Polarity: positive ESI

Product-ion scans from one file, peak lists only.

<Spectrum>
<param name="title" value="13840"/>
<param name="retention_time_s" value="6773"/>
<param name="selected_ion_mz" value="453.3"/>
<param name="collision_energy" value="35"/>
<MZ>277.1 294.6 319.2 364.3 377.1 378.1 378.8 380.6 386.0 386.9 389.2 395.1 396.0 397.2 416.6 423.7 430.0 434.9 436.1 439.0 444.7 448.0</MZ>
<int>42.97 27.98 28.69 26.27 24.15 26.10 33.06 37.04 85.25 35.16 33.50 46.88 38.38 100.00 26.83 26.81 33.57 42.80 22.97 24.79 23.78 24.68</int>
</Spectrum>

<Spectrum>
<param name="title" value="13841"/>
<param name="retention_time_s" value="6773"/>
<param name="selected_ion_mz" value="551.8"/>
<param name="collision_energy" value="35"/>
<MZ>299.1 316.9 318.1 334.9 374.6 412.7 417.0 417.8 475.1 476.5 486.4 490.1 493.4 495.2 506.3 507.5 509.2 522.2 533.3 535.7 537.1 542.9</MZ>
<int>45.58 59.62 44.78 46.85 46.04 45.41 66.85 91.80 46.17 83.54 42.94 100.00 55.42 66.55 44.14 58.79 51.37 66.80 84.91 62.89 51.32 59.72</int>
</Spectrum>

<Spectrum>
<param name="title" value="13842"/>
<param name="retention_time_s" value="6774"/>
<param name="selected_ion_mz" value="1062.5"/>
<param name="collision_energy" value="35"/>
<MZ>469.3 691.0 771.4 783.5 807.7 812.9 855.3 872.3 874.4 878.2 894.7 903.2 903.9 939.9 952.2 985.6 992.9 1042.1 1044.2 1046.8 1049.0 1050.2</MZ>
<int>13.75 42.14 47.97 14.21 16.42 22.33 42.41 16.63 23.65 15.82 45.00 14.49 51.37 16.49 27.56 34.99 18.52 23.07 100.00 46.75 51.17 25.56</int>
</Spectrum>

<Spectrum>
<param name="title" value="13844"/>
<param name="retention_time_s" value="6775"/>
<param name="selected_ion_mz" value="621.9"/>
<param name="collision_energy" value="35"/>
<MZ>361.2 415.3 446.2 457.2 487.4 490.6 499.1 504.5 505.3 508.5 513.9 543.3 555.0 559.0 561.9 564.2 578.0 603.3 604.0 609.6 612.9 621.8</MZ>
<int>42.04 32.10 24.32 24.74 49.02 30.00 32.50 40.77 54.44 40.01 57.96 42.85 41.33 28.91 34.30 25.17 52.05 82.52 100.00 25.02 43.31 46.31</int>
</Spectrum>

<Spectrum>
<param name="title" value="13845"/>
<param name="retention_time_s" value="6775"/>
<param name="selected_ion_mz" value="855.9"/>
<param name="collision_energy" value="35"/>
<MZ>438.4 439.4 440.2 500.2 501.1 554.1 576.2 577.3 586.9 618.3 619.6 661.1 720.5 721.3 728.3 776.4 777.0 782.2 793.3 837.3 838.4 843.3</MZ>
<int>25.68 21.40 38.55 49.44 37.55 33.84 41.43 55.86 31.20 26.25 38.40 26.64 63.82 100.00 26.93 27.86 21.40 32.15 21.22 51.32 39.16 31.76</int>
</Spectrum>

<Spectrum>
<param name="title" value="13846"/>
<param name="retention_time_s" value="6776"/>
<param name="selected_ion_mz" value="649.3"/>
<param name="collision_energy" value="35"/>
<MZ>234.9 281.2 307.5 308.1 365.7 374.7 383.5 415.2 432.7 434.7 441.8 447.8 477.2 499.7 514.3 515.3 521.4 531.3 581.5 630.5 631.5 649.3</MZ>
<int>2.72 3.39 16.16 2.65 2.93 30.91 8.04 19.13 5.85 3.56 100.00 2.77 3.18 17.26 3.46 7.70 3.30 27.47 3.52 3.60 4.12 2.95</int>
</Spectrum>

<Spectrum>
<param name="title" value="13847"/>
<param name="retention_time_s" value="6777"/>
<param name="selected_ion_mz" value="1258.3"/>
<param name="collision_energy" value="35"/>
<MZ>478.3 752.1 787.1 807.8 827.4 843.2 938.5 940.5 950.3 954.7 986.8 1086.9 1087.7 1098.3 1166.3 1167.5 1183.8 1192.5 1239.5 1241.1</MZ>
<int>59.42 15.78 4.50 21.80 6.23 32.47 6.62 17.90 9.63 39.75 38.79 69.63 8.81 13.11 100.00 37.38 7.46 94.48 63.96 32.64</int>
</Spectrum>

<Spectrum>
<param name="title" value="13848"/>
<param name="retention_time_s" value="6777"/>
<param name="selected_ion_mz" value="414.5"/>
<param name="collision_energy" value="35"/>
<MZ>304.6 326.8 327.6 328.2 340.0 340.8 344.7 347.0 347.8 355.3 356.1 358.0 358.9 369.2 371.0 374.4 375.9 376.7 386.8 389.0 396.2 397.1</MZ>
<int>33.72 84.03 66.70 39.48 31.20 62.65 36.69 100.00 39.97 49.39 39.99 72.95 63.13 38.28 59.42 36.40 66.02 53.96 32.89 43.07 97.02 45.43</int>
</Spectrum>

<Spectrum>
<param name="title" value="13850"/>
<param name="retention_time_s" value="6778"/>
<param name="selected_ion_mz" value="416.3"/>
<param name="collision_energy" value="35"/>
<MZ>118.9 120.0 126.9 133.0 134.0 144.8 150.9 171.0 216.9 247.0 248.0 251.2 259.1 277.1 278.1 279.2 295.1 296.0 369.0 370.0 386.9 397.6</MZ>
<int>100.00 30.18 10.98 16.56 4.63 2.62 5.41 1.99 2.57 8.98 3.87 1.93 4.58 17.61 5.76 6.38 38.35 12.49 1.86 1.71 2.07 2.62</int>
</Spectrum>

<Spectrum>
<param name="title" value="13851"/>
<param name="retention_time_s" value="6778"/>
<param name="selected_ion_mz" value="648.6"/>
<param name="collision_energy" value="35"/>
<MZ>290.3 307.3 374.7 383.7 436.0 441.7 466.1 475.3 486.8 502.3 505.3 513.5 514.8 522.2 523.1 531.6 580.9 603.2 630.0 631.2 632.1 636.6</MZ>
<int>21.78 33.35 30.96 31.93 21.25 100.00 18.07 19.32 15.15 15.82 19.75 86.67 66.70 29.47 18.30 27.25 20.56 33.03 57.28 22.90 22.74 16.43</int>
</Spectrum>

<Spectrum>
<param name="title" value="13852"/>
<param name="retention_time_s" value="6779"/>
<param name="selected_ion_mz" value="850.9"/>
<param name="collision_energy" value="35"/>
<MZ>436.1 572.3 573.3 596.5 611.1 642.3 643.3 664.4 670.7 683.4 715.7 721.0 728.1 731.1 768.5 777.0 784.6 806.2 832.1 833.1 834.6 837.5</MZ>
<int>30.20 28.49 30.10 30.37 26.15 34.18 42.97 26.71 34.84 39.92 100.00 29.91 28.93 42.48 32.42 56.69 31.27 47.78 89.89 71.39 54.88 25.68</int>
</Spectrum>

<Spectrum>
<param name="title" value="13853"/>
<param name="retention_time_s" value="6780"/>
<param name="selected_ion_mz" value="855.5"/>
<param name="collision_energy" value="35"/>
<MZ>469.3 477.0 500.2 501.3 511.3 539.0 543.1 561.2 576.0 577.2 588.7 620.0 661.4 668.1 691.1 720.4 721.2 722.7 735.5 812.2 837.0 840.8</MZ>
<int>17.38 17.98 75.93 45.61 17.14 17.92 24.73 20.54 15.80 53.12 16.11 18.87 23.77 17.22 22.01 52.15 100.00 18.81 24.26 16.41 49.83 36.91</int>
</Spectrum>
